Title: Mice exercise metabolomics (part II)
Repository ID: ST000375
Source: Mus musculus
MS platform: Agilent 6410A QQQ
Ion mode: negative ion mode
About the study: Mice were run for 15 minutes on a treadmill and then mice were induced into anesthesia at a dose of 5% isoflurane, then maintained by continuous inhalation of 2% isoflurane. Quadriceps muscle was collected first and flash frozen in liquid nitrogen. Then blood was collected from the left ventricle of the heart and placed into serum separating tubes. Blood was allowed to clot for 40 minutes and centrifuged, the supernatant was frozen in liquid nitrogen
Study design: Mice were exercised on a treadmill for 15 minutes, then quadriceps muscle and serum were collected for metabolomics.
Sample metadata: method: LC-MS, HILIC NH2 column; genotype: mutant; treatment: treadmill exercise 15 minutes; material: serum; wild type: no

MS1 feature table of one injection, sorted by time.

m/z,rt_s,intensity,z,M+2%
230.990,1851,9.1e2,-,-
275.110,1851,8.1e2,-,-
136.895,1853,9.1e2,-,-
288.916,1854,2.8e3,-,-
982.996,1857,1.6e3,-,-
115.080,1857,1.5e3,-,-
209.937,1858,1.5e3,-,-
209.068,1858,9.2e2,-,-
214.918,1858,9.0e2,-,-
880.024,1858,8.3e2,-,-
330.923,1859,1.6e3,-,-
199.173,1859,1.3e3,-,-
196.907,1862,1.0e3,-,-
272.888,1863,1.3e3,-,-
176.049,1865,2.8e3,-,-
284.273,1865,9.0e2,-,-
177.044,1866,1.2e3,-,-
241.221,1867,9.4e2,-,-
232.999,1868,1.2e3,-,-
121.034,1868,9.0e2,-,-
314.911,1868,8.3e2,-,-
160.845,1868,8.1e2,-,-
230.990,1869,8.6e2,-,-
235.185,1873,1.2e3,-,-
329.093,1873,9.2e2,-,-
326.031,1873,8.5e2,-,-
283.268,1875,3.1e3,-,-
417.075,1875,1.5e3,-,-
233.046,1877,8.4e2,-,-
263.054,1878,1.2e3,-,-
214.917,1879,8.8e2,-,-
115.078,1880,1.8e3,-,-
325.024,1881,1.9e3,-,-
225.082,1881,9.3e2,-,-
330.922,1883,1.5e3,-,-
339.036,1883,1.4e3,-,-
314.906,1883,1.1e3,-,-
744.959,1884,9.8e2,-,-
177.044,1885,1.2e3,-,-
280.991,1885,8.1e2,-,-
209.070,1886,1.4e3,-,-
287.915,1886,1.3e3,-,-
327.022,1886,9.7e2,-,-
143.111,1887,1.9e3,-,-
233.929,1887,1.6e3,-,-
339.034,1889,1.4e3,-,-
272.884,1889,1.0e3,-,-
274.056,1890,1.5e3,-,-
332.922,1890,8.5e2,-,-
726.501,1890,8.4e2,2,-
230.988,1892,8.4e2,-,-
180.992,1892,8.3e2,-,-
285.104,1898,3.2e3,-,-
197.811,1899,1.9e3,-,-
129.095,1899,8.9e2,-,-
256.240,1900,1.4e3,-,-
199.808,1900,1.0e3,-,-
141.019,1900,8.4e2,-,-
271.160,1901,8.8e2,-,-
195.814,1902,1.5e3,-,-
263.059,1904,1.4e3,-,-
197.813,1905,1.7e3,-,-
234.008,1906,8.6e2,-,-
134.898,1907,1.9e3,-,-
227.205,1907,1.4e3,-,-
173.960,1907,1.0e3,-,-
261.060,1908,3.8e3,-,-
288.912,1908,3.1e3,-,-
287.913,1909,1.0e3,-,-
193.056,1910,1.7e3,-,-
197.809,1910,1.7e3,-,-
364.891,1910,9.1e2,-,-
211.065,1912,8.6e2,-,-
193.058,1913,2.2e3,-,-
115.082,1913,1.3e3,-,-
261.062,1914,3.4e3,-,-
258.927,1914,2.4e3,-,-
154.953,1915,3.3e3,-,-
339.040,1915,1.3e3,-,-
725.496,1915,1.1e3,-,-
136.939,1915,1.0e3,-,-
121.035,1915,9.9e2,-,-
157.128,1917,2.8e3,-,-
194.909,1917,2.0e3,-,-
336.902,1917,1.4e3,-,-
129.095,1917,9.6e2,-,-
177.045,1919,1.3e3,-,-
271.088,1919,1.0e3,-,-
121.030,1920,1.2e3,-,-
261.058,1921,3.0e3,-,-
233.927,1921,1.7e3,-,-
209.070,1921,1.3e3,-,-
280.989,1921,9.1e2,-,-
130.997,1922,9.0e2,-,-
312.913,1923,1.6e3,-,-
241.219,1923,8.7e2,-,-
227.206,1924,1.3e3,-,-
345.092,1924,1.2e3,-,-
235.186,1924,1.2e3,-,-
211.069,1924,8.3e2,-,-
287.912,1925,1.1e3,-,-
232.997,1926,1.1e3,-,-
332.918,1927,8.7e2,-,-
263.061,1928,1.5e3,-,-
230.989,1929,9.6e2,-,-
248.047,1930,1.8e3,-,-
209.073,1930,1.1e3,-,-
261.060,1931,3.2e3,-,-
336.901,1931,1.4e3,-,-
256.241,1932,1.3e3,-,-
326.029,1932,9.5e2,-,-
209.937,1933,1.4e3,-,-
330.974,1933,9.3e2,-,-
364.891,1934,9.6e2,-,-
272.884,1935,9.9e2,-,-
288.912,1936,2.9e3,-,-
330.920,1936,1.2e3,-,-
199.173,1937,1.2e3,-,-
197.813,1938,1.7e3,-,-
287.913,1939,9.2e2,-,-
417.075,1940,1.6e3,1,-
284.267,1940,9.4e2,-,-
173.960,1943,9.8e2,-,-
115.079,1944,1.6e3,-,-
326.035,1944,9.2e2,-,-
129.095,1944,9.0e2,-,-
248.045,1945,1.7e3,-,-
234.925,1945,1.4e3,-,-
227.203,1945,1.1e3,-,-
272.887,1945,9.4e2,-,-
154.950,1946,3.1e3,-,-
329.094,1946,1.2e3,-,-
339.040,1946,1.1e3,-,-
130.994,1946,1.1e3,-,-
193.057,1947,2.3e3,-,-
134.897,1947,1.9e3,-,-
234.006,1947,8.9e2,-,-
330.926,1948,1.4e3,-,-
171.141,1949,1.9e3,-,-
330.977,1950,9.9e2,-,-
121.035,1950,8.3e2,-,-
209.070,1951,1.2e3,-,-
129.094,1951,9.2e2,-,-
124.010,1951,8.2e2,-,-
195.816,1953,1.5e3,-,-
227.206,1953,1.3e3,-,-
288.911,1954,2.9e3,-,-
143.110,1955,1.6e3,-,-
287.915,1955,1.1e3,-,-
272.888,1955,8.9e2,-,-
235.185,1956,1.3e3,-,-
744.954,1956,8.9e2,-,-
257.929,1956,8.2e2,-,-
288.915,1957,2.5e3,-,-
208.074,1957,2.1e3,-,-
325.022,1957,1.9e3,-,-
177.043,1957,1.1e3,-,-
314.909,1958,1.0e3,-,-
265.150,1959,1.1e3,-,-
248.047,1960,1.9e3,-,-
233.927,1960,1.4e3,-,-
180.991,1960,9.1e2,-,-
194.909,1961,2.0e3,-,-
263.057,1961,1.6e3,-,-
327.022,1961,1.0e3,-,-
271.089,1961,8.9e2,-,-
332.918,1962,8.6e2,-,-
233.002,1966,1.1e3,-,-
263.060,1967,1.4e3,-,-
417.079,1967,1.3e3,-,-
327.018,1968,1.1e3,-,-
325.028,1969,1.6e3,-,-
157.126,1970,3.2e3,-,-
339.037,1970,1.5e3,-,-
330.982,1970,8.7e2,-,-
250.982,1971,9.1e2,-,-
154.950,1975,3.0e3,-,-
330.083,1975,8.2e2,-,-
261.060,1976,3.7e3,-,-
288.913,1977,2.7e3,-,-
121.034,1977,9.0e2,-,-
283.267,1978,3.4e3,-,-
197.811,1978,1.8e3,-,-
173.961,1978,1.1e3,-,-
235.187,1979,8.9e2,-,-
272.886,1980,1.1e3,-,-
209.072,1980,9.9e2,-,-
241.221,1980,8.1e2,-,-
256.240,1982,1.3e3,-,-
130.995,1983,1.1e3,-,-
280.989,1983,8.7e2,-,-
284.270,1983,8.4e2,-,-
248.046,1985,2.0e3,-,-
312.913,1985,1.5e3,-,-
177.045,1985,1.3e3,-,-
199.808,1985,1.1e3,-,-
233.001,1986,1.1e3,-,-
327.017,1986,9.8e2,-,-
258.924,1987,2.5e3,-,-
794.949,1989,8.4e2,-,-
417.074,1990,1.5e3,-,-
234.004,1990,8.1e2,-,-
263.056,1991,1.7e3,-,-
227.204,1991,1.3e3,-,-
330.921,1993,1.6e3,-,-
141.021,1997,1.0e3,-,-
330.084,1997,8.1e2,-,-
345.089,1998,1.1e3,-,-
124.009,1998,8.2e2,-,-
195.035,1998,8.1e2,-,-
316.067,1999,1.0e3,-,-
287.915,1999,1.0e3,-,-
225.083,1999,8.1e2,-,-
171.141,2000,1.8e3,-,-
199.173,2000,1.2e3,-,-
199.805,2001,1.0e3,-,-
196.907,2001,8.2e2,-,-
233.927,2002,1.5e3,-,-
327.017,2002,8.9e2,-,-
326.031,2003,9.8e2,-,-
288.071,2004,9.1e2,-,-
135.973,2005,8.7e2,-,-
341.033,2006,9.6e2,-,-
121.032,2007,1.0e3,-,-
314.907,2007,8.4e2,-,-
326.034,2007,8.2e2,-,-
330.924,2009,1.5e3,-,-
209.071,2011,1.0e3,-,-
288.913,2012,2.5e3,1,-
195.813,2012,1.8e3,-,-
176.048,2013,2.7e3,-,-
177.043,2013,1.3e3,-,-
325.021,2014,1.5e3,-,-
136.937,2014,1.1e3,-,-
339.036,2016,1.6e3,-,-
327.022,2016,8.1e2,-,-
285.103,2017,3.6e3,1,-
241.220,2017,9.3e2,-,-
271.088,2017,9.1e2,-,-
209.937,2018,1.5e3,-,-
232.999,2020,1.1e3,-,-
256.241,2021,1.4e3,-,-
227.204,2022,1.4e3,-,-
209.070,2024,1.2e3,-,-
330.976,2024,8.4e2,-,-
345.091,2025,1.3e3,-,-
124.010,2025,9.3e2,-,-
250.982,2025,8.8e2,-,-
287.914,2026,1.1e3,-,-
265.150,2027,1.1e3,-,-
250.043,2027,9.3e2,-,-
235.184,2028,1.1e3,-,-
248.044,2029,2.0e3,-,-
134.898,2029,1.8e3,-,-
250.040,2030,8.0e2,-,-
274.055,2032,1.9e3,-,-
312.911,2034,1.8e3,-,-
209.067,2035,9.3e2,-,-
263.057,2036,1.7e3,-,-
250.983,2037,1.1e3,-,-
196.905,2037,8.5e2,-,-
197.811,2039,2.0e3,-,-
316.065,2039,8.9e2,-,-
327.022,2040,8.5e2,-,-
330.921,2041,1.4e3,-,-
199.173,2041,1.1e3,-,-
194.908,2042,1.8e3,-,-
330.083,2042,9.3e2,-,-
235.188,2042,9.0e2,-,-
121.035,2043,8.3e2,-,-
174.958,2043,8.2e2,-,-
325.025,2044,1.6e3,-,-
143.110,2045,1.8e3,-,-
288.911,2046,2.8e3,-,-
208.074,2046,2.1e3,-,-
274.056,2046,1.6e3,-,-
258.923,2049,2.4e3,-,-
180.993,2049,1.0e3,-,-
177.042,2051,1.3e3,-,-
121.032,2052,9.0e2,-,-
250.043,2053,8.9e2,-,-
162.841,2054,8.9e2,-,-
271.159,2054,8.5e2,-,-
160.844,2054,8.4e2,-,-
330.085,2054,8.1e2,-,-
141.019,2055,1.3e3,-,-
230.989,2055,1.1e3,-,-
327.018,2057,9.5e2,-,-
271.087,2057,9.2e2,-,-
274.052,2058,1.8e3,-,-
263.059,2058,1.3e3,-,-
261.058,2059,3.6e3,-,-
258.926,2061,2.0e3,-,-
263.056,2062,1.5e3,-,-
180.992,2062,1.1e3,-,-
157.127,2063,2.4e3,-,-
248.047,2063,2.1e3,-,-
326.032,2063,9.2e2,-,-
327.022,2063,8.9e2,-,-
199.809,2063,8.5e2,-,-
195.035,2063,8.1e2,-,-
329.096,2064,1.1e3,-,-
330.920,2065,1.6e3,-,-
209.072,2065,9.2e2,-,-
794.951,2065,8.8e2,-,-
209.068,2067,1.1e3,-,-
211.065,2067,9.7e2,-,-
272.886,2067,8.9e2,-,-
330.974,2067,8.4e2,-,-
194.909,2068,1.8e3,-,-
171.141,2070,1.8e3,-,-
177.045,2070,1.1e3,-,-
250.043,2070,8.8e2,-,-
227.203,2072,1.2e3,-,-
345.090,2073,1.2e3,-,-
258.924,2074,2.5e3,1,-
263.059,2077,1.9e3,-,-
235.186,2077,9.3e2,-,-
234.926,2078,1.2e3,-,-
197.810,2080,2.1e3,-,-
345.092,2080,1.4e3,-,-
997.011,2080,1.4e3,-,-
195.038,2081,8.5e2,-,-
129.093,2081,8.1e2,-,-
199.806,2082,9.6e2,-,-
157.125,2083,2.6e3,-,-
274.056,2084,1.8e3,-,-
177.041,2084,1.2e3,-,-
233.001,2084,9.1e2,-,-
248.045,2085,2.2e3,-,-
312.910,2085,1.9e3,-,-
130.995,2087,1.2e3,-,-
325.022,2088,2.0e3,-,-
209.071,2088,1.2e3,-,-
234.922,2089,9.8e2,-,-
230.990,2090,1.1e3,-,-
209.937,2090,1.0e3,-,-
261.060,2091,3.6e3,-,-
326.032,2091,8.6e2,-,-
173.961,2091,8.3e2,-,-
263.055,2092,1.9e3,-,-
193.055,2093,2.3e3,1,-
134.897,2093,2.1e3,-,-
227.201,2093,8.2e2,-,-
59.016,2094,1.4e3,-,-
197.807,2095,2.2e3,-,-
208.072,2095,2.1e3,-,-
136.892,2095,8.6e2,-,-
